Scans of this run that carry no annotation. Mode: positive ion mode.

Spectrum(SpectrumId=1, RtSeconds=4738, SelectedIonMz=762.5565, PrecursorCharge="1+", ions=[
    (745.6483,3),
    (744.6664,7),
    (664.4810,3),
    (663.4550,100),
    (607.4226,8),
    (577.5568,3),
    (183.9965,19)
])

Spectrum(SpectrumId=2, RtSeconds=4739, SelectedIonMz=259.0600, ions=[
    (242.0620,68),
    (241.1290,100),
    (231.2908,11),
    (227.2032,19),
    (217.1350,50),
    (216.0144,10),
    (215.1093,11),
    (213.1234,7),
    (205.0061,4),
    (203.2100,9),
    (201.0829,11),
    (199.1503,41),
    (185.2147,5),
    (183.1167,4),
    (177.2079,9),
    (175.0565,17),
    (173.1609,15),
    (168.9814,6),
    (164.0416,4),
    (157.0452,12),
    (151.1357,7),
    (148.9956,6),
    (143.0858,6),
    (140.9843,4),
    (135.0075,5),
    (129.1298,8),
    (116.9890,4),
    (97.9865,4)
])

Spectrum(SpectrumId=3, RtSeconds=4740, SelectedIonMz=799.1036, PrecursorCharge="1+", ions=[
    (778.7786,4),
    (739.0782,4),
    (733.9407,4),
    (708.4316,4),
    (593.5841,5),
    (546.1261,5),
    (429.0662,24),
    (367.1461,4),
    (314.9260,7),
    (295.7636,3),
    (185.0764,8),
    (184.0734,100),
    (164.1245,3),
    (152.0942,4),
    (140.8725,5),
    (121.8911,3),
    (115.0928,4),
    (100.1123,15)
])

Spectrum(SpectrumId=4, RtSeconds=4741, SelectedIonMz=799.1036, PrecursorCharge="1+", ions=[
    (782.8320,15),
    (781.7496,100),
    (780.7847,71),
    (766.6086,8),
    (762.7156,9),
    (756.5363,10),
    (755.6268,23),
    (753.9552,11),
    (752.9077,7),
    (741.5184,12),
    (740.6021,55),
    (739.6399,89),
    (738.6692,20),
    (725.6218,9),
    (711.7681,9),
    (705.6656,7),
    (669.3978,13),
    (668.3252,9),
    (658.5957,7),
    (657.7253,21),
    (593.2817,8),
    (552.5915,11),
    (547.3298,8),
    (538.8210,10),
    (525.4342,7),
    (429.1017,10),
    (423.2833,7),
    (184.0092,32)
])

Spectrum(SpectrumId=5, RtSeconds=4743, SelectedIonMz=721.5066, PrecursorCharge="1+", ions=[
    (674.4371,3),
    (605.3912,4),
    (557.8806,4),
    (503.8854,3),
    (473.5733,3),
    (408.7712,4),
    (333.4034,4),
    (311.3814,3),
    (255.8066,3),
    (222.1318,3),
    (185.0770,16),
    (184.0734,100),
    (152.8252,3),
    (152.0962,3),
    (123.0415,4),
    (100.1123,10),
    (99.9352,3)
])

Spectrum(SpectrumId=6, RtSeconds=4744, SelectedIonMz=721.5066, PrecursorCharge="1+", ions=[
    (704.7638,11),
    (703.7646,100),
    (702.9901,41),
    (691.5422,11),
    (678.7936,9),
    (675.6582,8),
    (665.5107,11),
    (663.5460,16),
    (662.6039,9),
    (661.5347,75),
    (660.0143,10),
    (633.5481,14),
    (623.5865,9),
    (609.4618,14),
    (607.3391,9),
    (603.5612,8),
    (595.4356,11),
    (591.4672,20),
    (590.3604,13),
    (580.2665,11),
    (531.3096,10),
    (521.6050,8),
    (517.3645,12),
    (495.5236,11),
    (491.3854,13),
    (478.9282,8),
    (369.2745,9),
    (183.9607,38)
])

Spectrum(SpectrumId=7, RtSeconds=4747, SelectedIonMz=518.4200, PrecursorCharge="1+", ions=[
    (502.3927,5),
    (501.3680,53),
    (500.4293,100),
    (499.4442,20),
    (483.3766,27),
    (475.3174,6),
    (474.3269,6),
    (473.2878,33),
    (461.3883,4),
    (460.3206,17),
    (459.4187,15),
    (458.3408,16),
    (455.1850,12),
    (447.4100,9),
    (441.3662,5),
    (431.3749,5),
    (430.3042,5),
    (419.3498,52),
    (403.4560,4),
    (401.2050,9),
    (388.2047,10),
    (387.2667,7),
    (357.3264,4),
    (342.2699,4),
    (309.2702,4),
    (255.0653,11),
    (149.1161,4),
    (128.0339,4)
])

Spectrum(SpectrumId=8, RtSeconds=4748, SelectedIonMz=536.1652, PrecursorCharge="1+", ions=[
    (476.8708,9),
    (417.8579,9),
    (415.0374,44),
    (359.0292,16),
    (358.8469,2),
    (355.0697,2),
    (344.9769,23),
    (341.0185,9),
    (326.9662,6),
    (299.0623,100),
    (281.0517,76),
    (239.0951,6),
    (225.0429,3),
    (223.0637,10),
    (221.0846,11),
    (167.0556,13),
    (149.0451,55),
    (147.0658,3),
    (100.1124,7)
])

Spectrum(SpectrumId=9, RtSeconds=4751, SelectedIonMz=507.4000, ions=[
    (498.8078,5),
    (491.2310,3),
    (490.3897,16),
    (489.3835,83),
    (479.4720,2),
    (472.3157,4),
    (471.3892,11),
    (463.4050,3),
    (462.3548,100),
    (461.3819,16),
    (450.0733,16),
    (449.3316,13),
    (448.3586,13),
    (447.3005,18),
    (445.3957,3),
    (433.3539,6),
    (419.3608,3),
    (407.7809,3),
    (391.2351,2),
    (345.1425,2),
    (335.1937,3),
    (319.3553,3),
    (224.9978,3),
    (149.1774,2)
])

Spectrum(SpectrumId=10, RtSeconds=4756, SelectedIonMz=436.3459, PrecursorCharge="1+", ions=[
    (419.2928,15),
    (418.3625,31),
    (417.5054,4),
    (401.4164,4),
    (392.2446,4),
    (391.3030,100),
    (390.2595,3),
    (378.3045,3),
    (377.4580,3),
    (376.3708,4),
    (337.3469,3),
    (325.0661,6),
    (324.1312,4),
    (322.9369,5),
    (113.1281,2),
    (100.1253,57)
])

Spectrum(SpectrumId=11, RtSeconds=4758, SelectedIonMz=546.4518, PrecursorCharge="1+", ions=[
    (529.3633,22),
    (528.2734,9),
    (488.2927,2),
    (447.2874,100),
    (288.9618,2)
])

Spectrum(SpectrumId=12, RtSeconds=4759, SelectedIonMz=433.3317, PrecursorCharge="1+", ions=[
    (416.3419,7),
    (415.3480,18),
    (414.4612,2),
    (391.1329,2),
    (387.2624,2),
    (375.1908,3),
    (373.2355,5),
    (345.1078,3),
    (322.8717,40),
    (321.9035,4),
    (320.8703,52),
    (318.8692,6),
    (307.1052,25),
    (293.1020,27),
    (289.0249,100),
    (275.0444,100),
    (210.8622,4),
    (208.9148,5),
    (167.0517,3),
    (148.9279,17),
    (141.0348,63),
    (127.0222,66),
    (122.9864,2),
    (85.1150,30)
])

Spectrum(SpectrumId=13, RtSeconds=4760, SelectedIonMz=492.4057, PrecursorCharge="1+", ions=[
    (475.3564,14),
    (457.4663,2),
    (449.2321,2),
    (448.3051,100),
    (447.3030,14),
    (433.2772,3)
])

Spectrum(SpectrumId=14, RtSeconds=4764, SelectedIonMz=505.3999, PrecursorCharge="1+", ions=[
    (497.0136,12),
    (488.4763,18),
    (487.5274,100),
    (478.4356,5),
    (469.3476,10),
    (461.5095,9),
    (460.4511,13),
    (459.4500,15),
    (447.1687,36),
    (445.3201,29),
    (435.4647,9),
    (429.4193,7),
    (428.4173,6),
    (420.2932,5),
    (405.4023,6),
    (403.4738,5),
    (370.8406,8),
    (363.2895,5),
    (361.2938,5),
    (359.4223,9),
    (341.3095,6),
    (283.0464,12),
    (215.2422,5),
    (191.1749,5),
    (181.1657,5),
    (174.0799,6),
    (165.1691,5),
    (139.1292,6)
])

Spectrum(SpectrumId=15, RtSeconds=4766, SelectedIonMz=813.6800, ions=[
    (796.8390,3),
    (795.7758,32),
    (795.0892,5),
    (777.8518,2),
    (753.7053,4),
    (628.5809,9),
    (184.0257,100)
])

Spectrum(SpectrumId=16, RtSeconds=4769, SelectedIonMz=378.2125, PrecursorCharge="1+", ions=[
    (361.2932,68),
    (360.3218,100),
    (359.3596,8),
    (350.3102,5),
    (343.1979,15),
    (342.3248,8),
    (336.1995,11),
    (333.3976,10),
    (332.2797,6),
    (320.1665,19),
    (319.0679,15),
    (318.2298,21),
    (315.1652,9),
    (248.1158,10),
    (243.2330,5),
    (181.0576,6),
    (171.1884,5),
    (154.8056,5),
    (141.0277,9),
    (127.1162,5),
    (123.0808,7),
    (121.1172,5),
    (115.0280,8),
    (113.0450,14),
    (109.1283,5),
    (100.0541,15),
    (99.1109,11),
    (97.1108,19)
])

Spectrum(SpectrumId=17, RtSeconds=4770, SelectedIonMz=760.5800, ions=[
    (743.6672,12),
    (742.8041,26),
    (741.9613,4),
    (724.7755,4),
    (702.5518,8),
    (701.4854,2),
    (700.4624,3),
    (698.6387,2),
    (684.4681,2),
    (619.5935,4),
    (606.6080,6),
    (506.2216,3),
    (505.1358,18),
    (504.1689,9),
    (503.1330,5),
    (431.1036,7),
    (430.0262,5),
    (429.1402,7),
    (417.0899,2),
    (392.3803,3),
    (343.0290,2),
    (341.9200,3),
    (341.0657,4),
    (283.0171,12),
    (281.9843,8),
    (280.9979,18),
    (184.9358,3),
    (183.9867,100)
])

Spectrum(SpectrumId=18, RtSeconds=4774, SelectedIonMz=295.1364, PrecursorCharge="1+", ions=[
    (278.2440,8),
    (277.1382,91),
    (276.1834,3),
    (267.2380,4),
    (263.1475,3),
    (259.2563,10),
    (253.0863,8),
    (249.1016,8),
    (239.1289,3),
    (237.9760,5),
    (237.0326,100),
    (236.1965,3),
    (235.0827,10),
    (231.1997,2),
    (221.0227,5),
    (207.1184,7),
    (195.0702,2),
    (193.2233,2),
    (183.1439,3),
    (181.2120,2),
    (179.0482,5),
    (177.1601,4),
    (159.1316,3),
    (157.1195,3),
    (151.0640,3),
    (149.0593,6),
    (137.0959,7),
    (123.0600,10)
])

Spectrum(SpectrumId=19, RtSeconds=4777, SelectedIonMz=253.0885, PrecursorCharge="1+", ions=[
    (235.1667,3),
    (235.1286,2),
    (217.1588,4),
    (211.1527,3),
    (211.0310,18),
    (195.1014,3),
    (195.0361,7),
    (177.1272,3),
    (168.9841,100),
    (150.9735,6),
    (149.1327,3),
    (137.0958,2),
    (132.9630,23),
    (126.9373,14),
    (123.1168,3),
    (123.0803,3),
    (121.1015,3),
    (116.9682,8),
    (109.1013,5),
    (108.9267,68),
    (100.1124,6),
    (95.0857,3)
])

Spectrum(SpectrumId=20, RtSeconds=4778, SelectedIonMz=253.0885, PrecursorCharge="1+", ions=[
    (236.0553,4),
    (235.1304,70),
    (225.1444,3),
    (217.2065,10),
    (210.9749,100),
    (210.1046,2),
    (207.0894,6),
    (197.1047,2),
    (195.0067,23),
    (193.0392,14),
    (179.1349,4),
    (168.9347,8),
    (151.0884,2),
    (137.1325,3),
    (123.0106,3)
])

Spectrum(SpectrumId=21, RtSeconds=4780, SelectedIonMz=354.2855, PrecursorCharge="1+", ions=[
    (337.1985,33),
    (336.3698,8),
    (175.0359,69),
    (103.0863,100)
])

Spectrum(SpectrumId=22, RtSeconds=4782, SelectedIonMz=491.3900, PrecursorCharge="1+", ions=[
    (483.3061,3),
    (474.4052,17),
    (473.3710,100),
    (463.4970,5),
    (459.3687,3),
    (455.4348,7),
    (449.8148,16),
    (447.4721,2),
    (446.4915,5),
    (445.4857,3),
    (437.4027,3),
    (435.2596,6),
    (433.4015,12),
    (432.3654,3),
    (431.3464,21),
    (417.3190,7),
    (403.3341,10),
    (392.3345,18),
    (391.4335,5),
    (379.2918,3),
    (333.3091,6),
    (329.2199,4),
    (319.2676,3),
    (297.0714,2),
    (291.2923,3),
    (255.2127,3),
    (193.0953,3),
    (123.0574,2)
])

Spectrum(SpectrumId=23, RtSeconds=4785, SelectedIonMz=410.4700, ions=[
    (394.4712,6),
    (393.2769,58),
    (392.3328,100),
    (382.3272,3),
    (375.2794,10),
    (374.3780,6),
    (369.1552,6),
    (368.3961,8),
    (365.4459,6),
    (353.3697,7),
    (352.3979,5),
    (351.2919,8),
    (350.3787,35),
    (349.7217,4),
    (348.3695,4),
    (312.3389,4),
    (311.2901,7),
    (296.2747,4),
    (293.2273,5),
    (292.2836,6),
    (280.2087,3),
    (276.8693,3),
    (239.2369,4),
    (237.2420,3),
    (216.9784,60),
    (153.0151,3),
    (123.0846,3),
    (100.1173,7)
])

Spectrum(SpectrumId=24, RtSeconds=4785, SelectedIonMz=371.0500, ions=[
    (371.0550,7),
    (353.0442,4),
    (329.0081,12),
    (310.9975,10),
    (268.9504,8),
    (195.0362,100),
    (192.8978,2),
    (159.0151,3),
    (116.9683,14)
])

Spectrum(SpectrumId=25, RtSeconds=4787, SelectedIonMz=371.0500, ions=[
    (355.1765,33),
    (354.2923,6),
    (353.2076,38),
    (335.3368,4),
    (330.0018,4),
    (328.9783,100),
    (325.3580,3),
    (315.1188,4),
    (313.1556,5),
    (311.0649,16),
    (310.2787,5),
    (297.1474,4),
    (295.0780,13),
    (287.0727,3),
    (268.9677,5),
    (268.2245,9),
    (259.1459,71),
    (255.1666,5),
    (253.0271,4),
    (241.1171,27),
    (203.1195,3),
    (195.0080,23),
    (160.9604,3),
    (147.0076,19),
    (129.0054,21),
    (111.0276,5),
    (106.1463,3),
    (100.1152,4)
])

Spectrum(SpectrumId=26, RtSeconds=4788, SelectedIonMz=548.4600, ions=[
    (532.2350,5),
    (531.3852,41),
    (530.5039,100),
    (529.6676,14),
    (513.4297,9),
    (512.5943,10),
    (511.4821,6),
    (505.5204,5),
    (502.4856,9),
    (493.3126,13),
    (492.5625,5),
    (491.2906,7),
    (490.2497,22),
    (488.4562,19),
    (475.4947,22),
    (474.5293,6),
    (472.3920,5),
    (461.4846,5),
    (460.3688,6),
    (449.3712,35),
    (448.4513,17),
    (419.3948,6),
    (418.2870,20),
    (417.2711,6),
    (375.2698,6),
    (306.1389,10),
    (305.1514,9),
    (195.1484,4)
])

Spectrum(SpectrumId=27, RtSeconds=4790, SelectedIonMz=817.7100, ions=[
    (801.4270,3),
    (800.6926,6),
    (799.6182,47),
    (781.6700,5),
    (759.7875,5),
    (758.9962,4),
    (757.7574,5),
    (729.4520,3),
    (676.8120,3),
    (632.7584,4),
    (186.0036,6),
    (185.0096,20),
    (183.9950,100)
])

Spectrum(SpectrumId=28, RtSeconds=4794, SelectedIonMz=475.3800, ions=[
    (458.3215,14),
    (457.3495,72),
    (439.4052,10),
    (433.3317,5),
    (420.2341,5),
    (419.2021,100),
    (417.3629,9),
    (415.4139,8),
    (387.3296,7),
    (363.1774,12),
    (357.4066,5),
    (335.2187,10),
    (321.2000,12),
    (317.1440,19),
    (307.2408,16),
    (303.1505,18),
    (289.1908,31),
    (285.2314,5),
    (239.1203,5),
    (238.0896,8),
    (237.0667,7),
    (197.1384,4),
    (169.1578,11),
    (155.1150,8),
    (149.0439,7),
    (141.0562,13),
    (113.1481,7),
    (85.1139,5)
])

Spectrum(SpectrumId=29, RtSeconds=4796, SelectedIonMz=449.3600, ions=[
    (433.1750,9),
    (432.3080,10),
    (431.3647,88),
    (430.4083,7),
    (413.4072,8),
    (407.3508,5),
    (403.3837,6),
    (391.4020,7),
    (389.2851,17),
    (387.3157,4),
    (386.3342,5),
    (375.3970,4),
    (361.3017,5),
    (351.3563,5),
    (309.1548,32),
    (308.2128,30),
    (307.1648,10),
    (291.1344,99),
    (290.1671,100),
    (289.0887,38),
    (151.0622,6),
    (150.0696,6),
    (149.0221,8),
    (143.0831,14),
    (142.0956,73),
    (141.0495,76),
    (99.1243,20),
    (85.0589,28)
])

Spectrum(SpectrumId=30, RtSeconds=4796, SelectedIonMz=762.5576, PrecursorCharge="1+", ions=[
    (663.4518,2),
    (607.3921,10),
    (551.3292,15),
    (495.2667,9),
    (185.0772,3),
    (184.0735,86),
    (124.9999,2),
    (100.1124,100)
])

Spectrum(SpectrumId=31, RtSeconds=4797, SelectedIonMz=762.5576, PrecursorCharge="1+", ions=[
    (745.7166,3),
    (744.7070,7),
    (664.5999,3),
    (663.4830,100),
    (607.5355,7),
    (184.0232,18)
])

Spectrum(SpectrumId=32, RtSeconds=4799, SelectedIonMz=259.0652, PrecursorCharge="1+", ions=[
    (242.0616,31),
    (241.1348,100),
    (240.1224,8),
    (231.2862,34),
    (230.2760,3),
    (227.1834,13),
    (226.1321,4),
    (224.0593,8),
    (218.1598,14),
    (217.0603,54),
    (215.1189,4),
    (213.1267,15),
    (203.0602,11),
    (201.0464,28),
    (200.1504,6),
    (199.1690,29),
    (198.1069,4),
    (189.1785,3),
    (185.0164,16),
    (175.1437,6),
    (171.0331,6),
    (157.0233,11),
    (149.1224,10),
    (142.9836,4),
    (137.1005,8),
    (135.0335,6),
    (117.1179,5),
    (109.1444,9)
])

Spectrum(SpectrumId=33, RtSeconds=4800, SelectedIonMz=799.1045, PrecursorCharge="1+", ions=[
    (782.4524,19),
    (781.6720,97),
    (780.6396,62),
    (764.6735,7),
    (763.6598,9),
    (756.6771,8),
    (755.6296,23),
    (753.7280,7),
    (750.8411,10),
    (741.6139,10),
    (740.5787,48),
    (739.5710,100),
    (738.6925,16),
    (737.7979,9),
    (711.6793,10),
    (710.7251,8),
    (709.7607,7),
    (669.6182,10),
    (658.6141,8),
    (657.6232,12),
    (605.2615,10),
    (547.1422,9),
    (538.5811,7),
    (525.4996,9),
    (524.3694,9),
    (523.3965,8),
    (429.0472,12),
    (183.9646,30)
])

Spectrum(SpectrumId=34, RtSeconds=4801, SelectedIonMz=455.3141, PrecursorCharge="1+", ions=[
    (438.3078,36),
    (437.3177,100),
    (419.3865,15),
    (413.3154,5),
    (409.4133,8),
    (399.1459,9),
    (397.2518,17),
    (395.2294,30),
    (391.4034,5),
    (381.3033,12),
    (367.2645,13),
    (356.2690,6),
    (353.2993,6),
    (337.2187,5),
    (329.2402,18),
    (325.2395,16),
    (323.3288,6),
    (315.0986,14),
    (311.2197,6),
    (309.2322,6),
    (295.1921,5),
    (283.1931,9),
    (281.1649,9),
    (267.1285,11),
    (265.1754,5),
    (237.1386,5),
    (209.0617,8),
    (197.0082,5)
])

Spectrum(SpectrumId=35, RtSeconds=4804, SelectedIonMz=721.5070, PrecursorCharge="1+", ions=[
    (650.9062,4),
    (598.9842,3),
    (598.9175,3),
    (595.5299,4),
    (594.2177,4),
    (578.3283,3),
    (532.2289,3),
    (383.8143,4),
    (325.8666,3),
    (187.9064,5),
    (185.0768,13),
    (184.0733,100),
    (143.9989,3),
    (123.0428,5),
    (118.9964,4),
    (109.1002,3),
    (101.1161,3),
    (100.1121,11)
])

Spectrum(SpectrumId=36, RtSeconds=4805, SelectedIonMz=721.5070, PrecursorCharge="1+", ions=[
    (704.5823,33),
    (703.5836,100),
    (702.5914,10),
    (685.3984,8),
    (675.6338,7),
    (665.4520,12),
    (664.5747,7),
    (663.5432,26),
    (661.5463,49),
    (659.7811,9),
    (633.5055,9),
    (623.5116,7),
    (622.2391,8),
    (621.1075,11),
    (604.6024,10),
    (597.5752,9),
    (591.4377,14),
    (589.3723,20),
    (575.3525,7),
    (573.5963,8),
    (567.6483,7),
    (558.7217,7),
    (534.4714,7),
    (533.4878,8),
    (463.3999,10),
    (333.1961,8),
    (325.1713,8),
    (184.0237,36)
])

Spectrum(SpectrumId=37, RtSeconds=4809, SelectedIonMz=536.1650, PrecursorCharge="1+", ions=[
    (503.1091,2),
    (476.8708,7),
    (417.8578,8),
    (415.0373,45),
    (359.0287,17),
    (358.8457,3),
    (355.0702,3),
    (344.9766,21),
    (341.0183,11),
    (326.9655,6),
    (320.9189,2),
    (299.0621,100),
    (281.0515,74),
    (239.0949,6),
    (225.0429,4),
    (223.0636,10),
    (221.0844,11),
    (167.0555,14),
    (149.0450,57),
    (147.0658,3),
    (100.1123,8)
])

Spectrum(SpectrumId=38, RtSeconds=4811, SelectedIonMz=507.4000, ions=[
    (499.5087,4),
    (490.3190,17),
    (489.3623,100),
    (479.4548,3),
    (471.4027,11),
    (464.4537,3),
    (463.3309,4),
    (462.3539,100),
    (461.3784,17),
    (449.7039,30),
    (448.4966,13),
    (447.3917,17),
    (445.4905,4),
    (433.3552,4),
    (431.2135,3),
    (419.3103,8),
    (407.3436,2),
    (394.2233,3),
    (391.2259,2),
    (390.2588,3),
    (377.2637,3),
    (367.2278,3),
    (337.3341,3),
    (333.2691,3),
    (321.2439,3),
    (307.0290,4),
    (253.1490,3),
    (224.9902,2)
])

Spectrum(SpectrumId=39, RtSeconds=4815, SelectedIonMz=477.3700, ions=[
    (477.3658,34),
    (460.3712,20),
    (459.3511,100),
    (447.4911,4),
    (441.2629,9),
    (435.3687,4),
    (431.4789,6),
    (421.2982,6),
    (420.2410,4),
    (419.2147,15),
    (418.3438,3),
    (417.3709,19),
    (416.7305,4),
    (415.4820,4),
    (403.2369,11),
    (401.3670,3),
    (389.4612,8),
    (378.2206,3),
    (375.3332,3),
    (347.2607,6),
    (337.2792,3),
    (329.2165,5),
    (305.2594,4),
    (269.1974,5),
    (263.1549,4),
    (211.0923,3),
    (151.0231,3),
    (123.0964,3)
])

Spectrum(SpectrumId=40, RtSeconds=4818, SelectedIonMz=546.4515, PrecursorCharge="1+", ions=[
    (529.4592,23),
    (528.4902,7),
    (527.8273,6),
    (486.3826,3),
    (447.3102,100),
    (446.0625,4),
    (307.2633,2)
])

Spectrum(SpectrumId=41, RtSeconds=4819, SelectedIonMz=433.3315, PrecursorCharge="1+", ions=[
    (416.2932,6),
    (415.2691,22),
    (414.3813,3),
    (397.3326,3),
    (375.3391,4),
    (374.2128,2),
    (373.2463,3),
    (345.1344,3),
    (323.8544,3),
    (322.8912,41),
    (321.7559,4),
    (320.8889,57),
    (319.9755,2),
    (318.9124,8),
    (307.1998,26),
    (293.1332,27),
    (289.0755,94),
    (275.1105,100),
    (210.8871,6),
    (208.9725,5),
    (167.0992,3),
    (149.0030,22),
    (141.0333,69),
    (127.0792,58),
    (99.1074,15),
    (85.0736,26)
])

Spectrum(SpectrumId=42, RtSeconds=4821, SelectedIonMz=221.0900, ions=[
    (221.0882,100),
    (179.0416,17),
    (161.0309,50),
    (160.9271,3),
    (136.9946,2),
    (132.9996,5),
    (118.9840,77),
    (116.9684,6),
    (104.9683,9),
    (102.9526,4),
    (90.9527,2)
])

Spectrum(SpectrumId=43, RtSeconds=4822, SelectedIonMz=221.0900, ions=[
    (204.2282,8),
    (203.1609,100),
    (180.0107,2),
    (179.0295,30),
    (177.9723,3),
    (177.1367,7),
    (175.1341,20),
    (165.1070,17),
    (164.1836,2),
    (163.1143,18),
    (162.0502,3),
    (160.9935,51),
    (151.1288,7),
    (149.1222,10),
    (147.1836,6),
    (139.0610,7),
    (137.0603,4),
    (135.1689,5),
    (133.1765,6),
    (125.0863,2),
    (123.1377,10),
    (121.0364,4),
    (119.0085,7),
    (113.1034,5),
    (111.0628,3),
    (95.0892,5),
    (81.0949,5)
])

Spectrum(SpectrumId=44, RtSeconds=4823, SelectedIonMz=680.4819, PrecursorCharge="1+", ions=[
    (663.5356,24),
    (662.5138,100),
    (645.5701,6),
    (644.6645,7),
    (632.7799,4),
    (627.1577,11),
    (624.4376,33),
    (623.5491,7),
    (622.6414,7),
    (621.4860,3),
    (620.8193,5),
    (620.1052,5),
    (617.6002,5),
    (608.5742,4),
    (606.5505,4),
    (604.6398,2),
    (582.3541,3),
    (568.4435,3),
    (563.4743,3),
    (545.5856,2),
    (535.3726,3),
    (520.7440,4),
    (487.1262,3),
    (383.3181,2)
])

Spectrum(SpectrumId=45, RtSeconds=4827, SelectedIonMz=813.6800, ions=[
    (796.5162,6),
    (795.6613,43),
    (755.6926,6),
    (754.6680,4),
    (753.3881,5),
    (673.5697,2),
    (628.5524,16),
    (619.0737,2),
    (183.9761,100)
])

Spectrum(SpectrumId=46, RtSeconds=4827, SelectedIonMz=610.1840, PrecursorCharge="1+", ions=[
    (418.9967,10),
    (415.0371,10),
    (400.9851,13),
    (355.0703,100),
    (344.9768,7),
    (299.0624,23),
    (285.0100,37),
    (283.2638,11),
    (281.0517,18),
    (266.9986,5),
    (239.0951,15),
    (225.0431,3),
    (221.0846,32),
    (167.0556,4),
    (149.0450,21),
    (100.1123,6)
])

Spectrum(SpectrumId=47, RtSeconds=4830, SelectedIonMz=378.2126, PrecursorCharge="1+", ions=[
    (361.2089,59),
    (360.3383,100),
    (359.3383,15),
    (343.3086,11),
    (342.3254,7),
    (335.2737,6),
    (334.3179,6),
    (332.9833,11),
    (321.2176,6),
    (320.2870,12),
    (319.1214,28),
    (318.2516,27),
    (315.3500,11),
    (290.3122,11),
    (280.1162,6),
    (279.1515,8),
    (276.2431,6),
    (249.2224,5),
    (248.2061,20),
    (237.1525,6),
    (195.1448,6),
    (142.0780,5),
    (123.1239,11),
    (115.0516,18),
    (113.1318,23),
    (111.0882,13),
    (101.1370,6),
    (99.1081,12)
])

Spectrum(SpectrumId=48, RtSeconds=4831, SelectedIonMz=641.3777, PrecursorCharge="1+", ions=[
    (624.4733,43),
    (623.5457,100),
    (622.6760,34),
    (607.2710,8),
    (606.4236,10),
    (605.5134,19),
    (598.9832,13),
    (596.5039,15),
    (583.5024,23),
    (582.7703,22),
    (581.3931,22),
    (567.4465,9),
    (565.4909,14),
    (542.4913,8),
    (525.3621,9),
    (511.2969,10),
    (509.4529,8),
    (495.3555,8),
    (479.5062,10),
    (468.3898,9),
    (459.3296,10),
    (447.4636,9),
    (405.2069,11),
    (353.1976,9),
    (311.3791,11),
    (283.3416,39),
    (255.3142,8),
    (194.9816,37)
])

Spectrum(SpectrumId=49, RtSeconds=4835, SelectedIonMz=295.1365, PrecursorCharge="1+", ions=[
    (278.1483,8),
    (277.1507,100),
    (267.2025,7),
    (259.3170,16),
    (253.0301,9),
    (251.1950,2),
    (249.3056,8),
    (241.1326,2),
    (239.2289,5),
    (238.1981,2),
    (237.0904,100),
    (235.2049,18),
    (221.0748,8),
    (207.0816,6),
    (195.1904,4),
    (183.0974,5),
    (181.0860,6),
    (179.1852,5),
    (177.1347,7),
    (171.1155,3),
    (169.1376,3),
    (165.0947,5),
    (151.1821,2),
    (149.1259,8),
    (141.1168,3),
    (139.0786,4),
    (137.1607,6),
    (123.0643,11)
])

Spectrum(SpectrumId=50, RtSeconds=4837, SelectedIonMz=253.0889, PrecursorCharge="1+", ions=[
    (236.2244,3),
    (235.0980,57),
    (217.0800,10),
    (211.8493,4),
    (210.9710,100),
    (210.0983,2),
    (207.2153,6),
    (197.1115,4),
    (195.0695,19),
    (193.0364,18),
    (179.0648,4),
    (177.1683,2),
    (168.8960,7),
    (151.1024,3),
    (137.0689,2),
    (125.0855,2),
    (123.1400,4)
])

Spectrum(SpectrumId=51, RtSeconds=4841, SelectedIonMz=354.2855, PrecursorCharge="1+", ions=[
    (337.2435,31),
    (336.3896,8),
    (175.0905,71),
    (103.0823,100)
])

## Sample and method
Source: Mus musculus
Instrument: LTQ Orbitrap Velos
Sample: material: lung; method: lipidomics LC-MS/MS positive mode, LTQ Orbitrap Velos; time: 1 days
Dataset: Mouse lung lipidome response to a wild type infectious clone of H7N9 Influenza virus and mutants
